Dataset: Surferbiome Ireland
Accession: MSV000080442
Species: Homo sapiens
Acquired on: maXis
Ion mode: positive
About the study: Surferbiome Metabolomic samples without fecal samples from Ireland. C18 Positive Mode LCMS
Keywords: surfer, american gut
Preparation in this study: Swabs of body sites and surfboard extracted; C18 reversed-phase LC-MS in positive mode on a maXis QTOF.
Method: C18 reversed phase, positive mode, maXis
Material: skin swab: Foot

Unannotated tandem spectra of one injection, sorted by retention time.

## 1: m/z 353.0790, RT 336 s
98.105	45
99.046	56
107.091	59
115.108	42
124.082	62
133.104	48
135.114	47
149.059	55
151.043	50
166.124	44
168.028	58
171.124	39
178.121	40
187.147	43
197.114	48
203.112	52
209.152	56
233.127	40
251.230	45
261.221	42
262.228	75
271.187	45
299.206	39
304.209	46
319.229	50
335.331	43
351.210	84
353.082	100

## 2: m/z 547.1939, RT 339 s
125.095	4
133.065	3
157.083	3
227.126	4
228.130	3
233.079	17
237.148	3
239.146	3
245.135	5
247.123	3
267.153	3
276.238	3
293.208	3
309.131	4
334.920	3
337.105	100
337.143	4
337.229	4
338.111	24
339.104	5
340.113	5
361.201	4
390.169	3
399.245	3
511.357	4
529.334	4
545.308	6
545.344	12

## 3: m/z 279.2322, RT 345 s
91.054	55
95.085	47
100.048	47
109.102	100
129.092	60
145.102	54
149.032	54
149.099	54
150.027	51
152.155	50
155.104	48
160.992	57
167.143	52
175.128	46
176.061	47
177.109	47
181.118	47
201.084	50
203.087	54
219.210	46
225.112	47
233.227	59
245.222	50
261.228	64
263.170	53
263.230	70
264.101	47
279.236	79

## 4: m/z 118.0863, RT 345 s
117.072	15
118.066	16
118.086	100
118.139	13

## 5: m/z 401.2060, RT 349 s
91.054	11
112.930	12
142.056	10
149.061	18
149.090	9
157.098	10
169.125	10
183.114	10
195.098	9
197.156	11
211.105	9
213.044	9
255.225	9
289.084	9
290.302	11
295.159	11
309.250	15
318.210	10
334.102	9
345.139	16
360.095	12
362.191	9
363.251	11
370.237	12
384.251	9
391.238	9
399.306	12
401.205	100

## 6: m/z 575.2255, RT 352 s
125.099	8
149.081	8
154.123	8
155.015	11
171.100	8
213.115	7
227.128	16
231.119	9
245.140	9
261.111	42
262.112	7
267.165	7
276.202	7
289.157	9
313.274	100
314.277	34
335.076	7
337.105	77
338.106	14
365.136	10
366.135	7
393.237	9
537.274	10
539.356	8
541.370	6
555.291	10
556.292	6
573.344	9

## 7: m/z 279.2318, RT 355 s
81.067	35
93.066	59
99.046	45
105.070	38
109.102	40
125.132	39
131.085	41
135.080	39
136.107	39
151.154	56
166.088	41
168.087	49
193.127	35
195.078	59
205.077	45
206.066	38
209.157	35
214.148	36
220.224	36
221.039	47
223.074	100
225.148	37
243.279	36
251.071	50
252.072	63
262.193	36
270.144	38
279.230	73

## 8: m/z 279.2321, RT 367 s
83.087	15
93.070	14
95.084	39
97.101	20
107.091	15
109.100	21
111.118	43
119.087	21
123.116	39
125.130	15
127.109	27
135.115	28
137.129	24
151.134	17
155.148	14
161.131	20
167.143	15
169.122	21
173.166	15
177.159	16
185.121	15
189.166	14
195.138	16
199.163	14
221.225	15
245.227	21
263.236	38
279.234	100

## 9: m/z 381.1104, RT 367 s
91.052	9
95.084	11
97.101	10
99.046	12
107.089	10
123.117	11
131.071	12
143.070	12
161.095	12
195.135	9
207.112	9
211.186	11
219.132	10
226.148	12
227.916	9
234.012	12
237.228	9
266.170	11
266.208	9
273.257	13
305.215	11
345.254	9
361.243	9
361.285	9
363.257	9
378.309	9
379.269	9
381.110	100

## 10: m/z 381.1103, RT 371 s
105.033	9
118.146	9
125.094	9
129.054	9
137.132	9
137.980	11
139.153	11
152.140	10
155.104	10
175.020	10
179.176	7
191.138	9
193.125	8
201.160	8
207.144	9
226.065	9
242.167	8
245.133	8
267.036	8
291.197	9
295.094	8
307.261	8
328.054	11
329.287	9
356.138	9
375.800	8
379.257	11
381.112	100

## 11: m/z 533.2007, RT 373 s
95.083	19
105.033	39
125.130	12
149.064	20
160.989	14
163.074	40
164.082	12
178.997	19
193.086	14
213.110	17
301.104	15
329.229	13
355.283	11
362.130	100
363.129	24
366.053	12
371.242	20
399.110	25
400.107	12
471.266	12
499.333	12
503.131	34
505.150	12
517.340	17
518.356	12
523.159	12
531.328	13
531.365	19

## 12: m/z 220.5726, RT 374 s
84.043	8
95.084	38
105.032	100
133.020	49
147.092	47
163.079	47
175.110	32
178.113	36
178.999	36
183.138	51
183.979	27
195.830	11
197.006	40
209.010	48
209.066	55
216.026	28

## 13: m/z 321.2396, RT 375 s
95.084	4
109.108	5
111.117	4
121.061	4
139.157	5
149.132	4
151.104	4
152.987	4
161.173	5
179.149	6
183.138	5
193.152	5
202.818	4
221.222	3
225.184	4
238.135	4
239.194	4
245.223	5
263.237	3
270.101	5
281.206	3
281.249	11
297.109	5
305.250	5
314.967	3
317.229	4
319.165	4
321.239	100

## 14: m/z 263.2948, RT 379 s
95.001	12
95.106	65
99.064	13
105.091	10
108.108	10
109.125	29
119.110	28
121.138	10
123.145	18
124.155	12
125.126	10
133.131	17
135.144	10
137.120	11
137.164	11
149.164	19
151.140	12
151.184	13
162.166	11
163.186	24
165.086	10
165.162	10
175.185	12
179.214	12
217.249	17
245.280	59
260.196	11
263.295	100

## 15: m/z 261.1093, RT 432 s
119.001	1
135.079	10
153.127	10
160.981	9
183.092	6
183.146	9
188.124	10
225.136	3
227.127	7
227.157	8
227.747	2
240.897	9
243.245	5
256.150	9
261.111	100

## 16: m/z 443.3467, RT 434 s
123.117	7
133.099	5
149.132	7
169.105	12
179.064	8
185.139	9
193.122	5
207.104	5
212.152	5
233.081	8
233.134	5
234.084	6
243.177	5
243.208	5
257.151	8
276.156	5
355.212	5
383.291	7
407.329	6
423.327	5
423.364	7
425.332	6
426.349	5
427.316	9
427.356	5
438.910	5
441.326	6
443.342	100

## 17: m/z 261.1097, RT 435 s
103.059	9
108.869	3
119.085	10
169.083	9
192.010	7
205.123	11
207.138	8
209.108	9
209.177	5
241.222	9
245.106	9
261.109	100

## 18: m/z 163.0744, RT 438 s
103.046	16
105.034	61
106.036	21
106.052	23
136.095	22
147.068	17
163.075	100

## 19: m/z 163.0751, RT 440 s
105.032	27
163.075	100

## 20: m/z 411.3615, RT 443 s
81.070	38
91.054	39
96.058	43
107.083	45
115.080	46
121.098	49
125.065	41
127.074	45
127.112	48
152.147	40
154.194	48
157.108	42
164.149	37
172.092	41
185.134	39
191.179	37
197.064	38
210.150	46
219.216	39
227.126	74
239.243	36
251.180	37
391.753	40
394.315	42
395.318	38
409.188	41
409.335	43
411.361	100

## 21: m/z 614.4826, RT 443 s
87.045	18
89.060	16
93.066	12
99.119	13
117.091	12
121.102	17
133.085	25
149.059	17
163.150	13
167.080	11
183.208	11
215.109	13
236.805	15
246.202	12
276.278	12
279.223	12
309.183	12
371.232	14
411.217	11
451.347	11
550.654	12
595.432	14
597.453	26
611.400	20
611.463	25
612.421	20
612.468	26
614.479	100

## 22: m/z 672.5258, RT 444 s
87.040	8
117.092	9
133.091	14
134.092	7
143.108	7
145.108	9
161.133	8
163.075	13
165.091	7
175.141	8
177.110	13
213.110	7
229.187	8
279.177	8
291.231	8
319.197	8
330.231	8
337.104	9
343.151	8
343.222	8
349.087	7
365.156	8
411.368	8
453.374	8
523.379	9
652.428	9
655.492	10
672.527	100

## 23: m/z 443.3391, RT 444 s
121.102	8
126.099	7
133.100	6
157.063	6
167.068	7
176.156	10
179.066	8
179.181	7
201.137	11
203.124	7
215.131	7
233.076	12
243.178	9
247.239	8
265.253	7
279.214	6
280.957	7
381.315	12
381.351	8
398.348	7
409.346	8
423.324	7
424.328	7
427.323	23
427.352	17
441.330	6
441.370	8
443.334	100

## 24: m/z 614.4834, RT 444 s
85.101	11
95.088	15
107.085	17
132.090	10
133.087	22
134.086	16
142.849	10
149.098	10
163.109	14
177.111	18
189.126	12
221.145	10
227.129	11
279.230	15
295.229	16
320.281	11
337.101	14
375.203	10
415.223	11
425.340	11
439.348	12
453.344	13
596.414	10
597.457	34
598.459	13
611.424	17
611.486	11
614.488	100

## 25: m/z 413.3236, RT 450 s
95.087	4
106.057	5
125.103	4
133.102	13
139.078	6
147.111	5
157.099	5
159.117	7
161.133	7
163.150	4
165.067	5
171.120	6
173.132	4
175.125	4
176.153	4
181.099	5
215.138	5
241.196	5
247.258	5
330.337	6
369.342	4
393.347	7
395.369	13
395.421	5
396.370	13
397.374	6
411.325	5
413.323	100

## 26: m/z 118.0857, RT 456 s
118.086	100
118.124	19

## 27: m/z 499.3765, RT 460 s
89.062	39
127.072	62
142.080	36
153.110	34
165.090	39
170.114	47
175.151	90
178.140	34
184.076	41
233.088	33
239.145	37
253.143	35
269.168	35
284.258	33
331.187	39
333.358	37
365.152	34
379.336	35
381.370	39
465.366	40
467.337	38
480.402	64
481.350	41
483.317	33
496.385	35
497.223	33
497.360	86
497.373	100

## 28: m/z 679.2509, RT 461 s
133.086	3
164.114	3
165.083	3
165.114	3
166.130	4
175.132	3
177.120	3
186.124	3
243.110	3
287.239	3
293.025	3
295.238	3
337.105	56
337.724	3
338.109	12
358.276	3
365.137	100
366.141	28
367.142	9
369.183	3
369.244	3
375.219	3
480.261	3
643.449	3
659.442	3
675.459	6
676.472	5
677.471	5

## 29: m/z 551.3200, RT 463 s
81.072	13
109.100	12
117.089	13
143.072	13
157.116	12
161.105	13
167.102	12
221.119	17
225.045	32
298.344	12
299.063	13
299.089	16
313.275	13
315.281	12
337.108	19
355.069	13
371.097	41
372.097	14
449.239	14
451.269	15
477.246	16
507.366	15
513.376	17
517.394	13
548.393	22
549.341	15
549.380	13
551.319	100

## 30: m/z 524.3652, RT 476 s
89.058	18
109.099	17
137.096	18
137.139	17
139.092	16
143.111	17
187.068	16
187.154	19
195.138	16
199.125	16
209.079	23
211.095	18
215.139	18
223.131	16
227.124	16
245.134	21
265.162	15
313.267	18
315.292	15
389.358	15
467.349	20
483.346	18
506.338	16
509.403	34
521.337	32
521.386	23
522.353	21
524.363	100

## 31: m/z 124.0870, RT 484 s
77.107	11
124.087	100

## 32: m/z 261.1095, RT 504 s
95.051	10
99.940	1
105.911	8
133.100	11
139.073	8
179.978	8
201.117	9
201.777	11
202.136	11
210.158	13
211.238	12
225.148	8
241.975	10
245.124	6
259.284	9
261.109	100

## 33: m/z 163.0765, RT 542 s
105.034	75
134.957	20
138.011	25
147.092	18
163.078	100

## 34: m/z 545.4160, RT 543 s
117.091	10
136.119	10
157.130	13
158.917	11
166.134	14
172.037	10
205.117	14
233.021	10
234.127	13
243.220	11
259.245	11
261.147	77
262.157	20
283.257	11
289.180	19
291.197	12
292.229	10
333.310	10
337.106	24
358.829	12
436.372	12
438.276	12
513.330	12
526.205	11
527.099	9
542.332	10
543.402	16
545.416	100

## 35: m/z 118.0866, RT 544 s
115.362	2
118.086	100

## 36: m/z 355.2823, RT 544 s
115.074	11
130.158	9
155.018	1
165.047	8
176.061	8
199.144	11
211.024	8
217.191	3
229.124	7
229.190	5
272.154	7
277.219	10
286.135	5
311.169	4
319.226	6
321.311	6
327.746	5
353.078	14
353.200	5
355.282	100

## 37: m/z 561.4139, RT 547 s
81.032	17
109.100	12
116.076	17
137.111	12
137.134	15
157.103	14
163.130	11
185.159	12
203.183	11
207.087	12
210.118	14
211.142	12
227.198	26
231.141	12
244.173	14
246.124	11
273.198	12
301.218	15
315.207	11
337.105	27
380.388	12
438.319	12
461.371	23
526.356	11
558.431	13
559.398	17
559.518	83
561.411	100

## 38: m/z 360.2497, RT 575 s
88.063	2
91.071	2
105.054	21
106.055	4
146.998	2
158.997	2
163.107	100
164.111	10
165.122	2
315.302	3
344.227	4

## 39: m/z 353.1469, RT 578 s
123.017	29
133.109	25
158.973	26
158.995	23
174.090	27
176.097	22
176.176	21
179.000	28
216.969	30
217.123	15
227.027	30
227.905	26
246.808	23
254.192	29
283.030	20
284.863	21
292.279	20
299.886	30
300.268	14
320.022	29
333.265	22
334.271	22
334.368	52
335.315	19
351.190	34
351.229	16
351.281	100
353.149	39

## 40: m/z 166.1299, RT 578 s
96.010	11
109.091	5
120.106	15
123.112	14
124.111	94
124.135	15
125.096	12
125.102	12
125.112	18
127.134	12
148.114	23
149.088	8
149.117	13
151.041	12
166.130	100

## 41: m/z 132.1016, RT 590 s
85.969	13
86.095	100
90.976	11
109.023	18
132.100	69

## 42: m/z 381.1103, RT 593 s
95.050	49
106.951	56
125.056	58
156.138	62
160.971	59
169.081	92
179.027	73
184.967	82
187.054	90
190.103	62
193.133	62
228.237	69
242.929	45
257.112	74
309.184	100
326.203	74
335.284	55
336.194	89
339.021	66
341.166	75
346.736	78
348.089	63
363.309	58
363.339	85
365.297	52
366.856	75
379.160	95
379.223	67

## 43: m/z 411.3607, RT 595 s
121.104	7
125.136	6
135.114	5
155.106	7
158.970	11
161.095	5
175.107	5
189.175	8
191.135	5
201.128	7
206.895	8
212.030	5
212.149	6
217.169	5
218.966	5
226.100	5
231.207	6
243.915	7
253.191	5
261.844	5
279.289	6
283.089	6
297.026	5
362.922	5
377.285	5
408.424	6
409.377	9
411.364	100

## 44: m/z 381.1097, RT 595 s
77.945	4
106.947	45
115.074	28
124.160	4
151.107	42
156.143	33
174.937	37
176.060	28
177.048	25
185.010	29
235.879	4
242.922	27
252.306	4
258.200	19
260.242	27
261.128	34
271.239	25
315.970	19
333.201	31
337.172	23
338.107	28
351.188	21
362.305	24
366.292	31
379.216	27
381.110	100

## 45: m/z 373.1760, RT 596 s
149.061	56
157.812	8
163.102	79
204.088	78
214.119	57
215.013	100
230.142	78
231.144	68
250.060	65
253.023	82
255.121	51
259.047	64
305.889	19
308.684	26
313.382	64
314.199	60
315.186	76
333.172	64
355.306	69
371.156	58
371.232	44
371.375	67

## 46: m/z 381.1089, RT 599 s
90.978	20
114.888	22
117.089	25
139.042	28
195.066	23
204.818	28
226.845	27
232.924	17
236.909	19
250.937	17
268.917	28
275.931	20
278.854	23
313.212	19
327.201	27
328.951	18
329.186	21
330.814	22
332.211	27
340.820	22
349.239	18
355.197	23
357.226	22
357.918	22
358.822	22
364.822	18
375.118	18
381.108	100

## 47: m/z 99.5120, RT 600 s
77.997	11
78.999	11
79.017	8
82.996	11
87.004	100
88.003	8
88.022	31
88.117	10
89.003	19
89.020	11
90.005	11
96.010	16
97.009	44
97.028	26
97.990	11

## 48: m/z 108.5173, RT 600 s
74.937	30
77.996	39
86.004	37
87.002	100
89.940	32
89.966	30
90.949	23
95.007	32
96.010	39
97.855	9
98.012	34
98.870	10
99.015	57
102.004	7

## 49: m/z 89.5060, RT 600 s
77.999	39
79.015	22
87.003	100
88.003	9
